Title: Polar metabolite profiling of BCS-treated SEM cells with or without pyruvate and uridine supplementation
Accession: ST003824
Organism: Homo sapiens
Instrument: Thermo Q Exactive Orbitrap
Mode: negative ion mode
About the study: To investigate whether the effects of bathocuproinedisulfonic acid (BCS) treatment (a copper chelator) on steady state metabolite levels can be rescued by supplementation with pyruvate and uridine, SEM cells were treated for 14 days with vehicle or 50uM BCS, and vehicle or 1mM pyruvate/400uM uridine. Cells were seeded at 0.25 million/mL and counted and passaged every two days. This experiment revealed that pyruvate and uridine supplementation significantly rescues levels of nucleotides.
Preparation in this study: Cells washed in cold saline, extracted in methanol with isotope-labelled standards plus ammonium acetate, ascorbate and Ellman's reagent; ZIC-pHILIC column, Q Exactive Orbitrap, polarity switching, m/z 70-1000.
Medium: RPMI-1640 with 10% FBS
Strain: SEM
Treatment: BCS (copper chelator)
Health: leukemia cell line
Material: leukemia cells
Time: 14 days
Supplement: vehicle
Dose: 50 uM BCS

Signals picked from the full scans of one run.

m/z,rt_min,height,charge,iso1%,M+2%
257.981,9.35,4.0e6,1,7,9
175.089,9.35,3.4e6,-,-,-
306.985,9.35,2.4e6,1,15,13
364.991,9.35,1.3e6,1,21,-
135.030,9.38,5.3e6,-,-,-
406.009,9.42,3.7e6,1,15,5
229.976,9.42,1.3e6,1,14,-
111.009,9.43,3.3e6,1,8,-
182.009,9.43,1.5e6,-,-,-
394.966,9.47,1.6e7,1,17,9
393.048,9.47,2.1e6,1,17,5
385.063,9.48,3.5e6,1,17,-
367.052,9.50,1.0e7,1,13,-
375.038,9.50,3.7e6,1,13,4
91.022,9.55,2.7e6,-,-,-
99.009,9.58,1.6e6,-,-,-
146.046,9.60,7.4e7,1,0,1
128.035,9.60,9.6e6,1,6,1
147.049,9.60,4.0e6,1,15,-
277.943,9.62,2.1e6,1,7,10
214.049,9.63,1.6e6,1,7,-
152.060,9.63,1.6e6,-,-,-
99.009,9.67,1.5e6,-,-,-
174.041,9.70,8.0e6,1,6,-
154.027,9.72,1.4e6,1,4,-
244.059,9.75,2.7e6,1,8,-
96.970,9.77,4.9e6,-,-,-
182.059,9.77,4.1e6,1,5,-
137.041,9.80,1.6e6,-,-,-
132.030,9.80,1.4e6,1,5,-
394.965,9.89,1.7e7,1,17,10
375.038,9.89,1.7e6,1,12,3
257.981,9.89,1.6e6,1,14,17
306.985,9.89,1.5e6,1,13,7
304.061,9.90,1.1e7,1,11,4
506.058,9.90,3.9e6,1,17,9
503.054,9.92,3.0e7,1,20,8
171.006,9.95,1.8e7,1,3,-
87.009,9.95,4.0e6,-,-,-
363.034,9.95,2.9e6,-,-,-
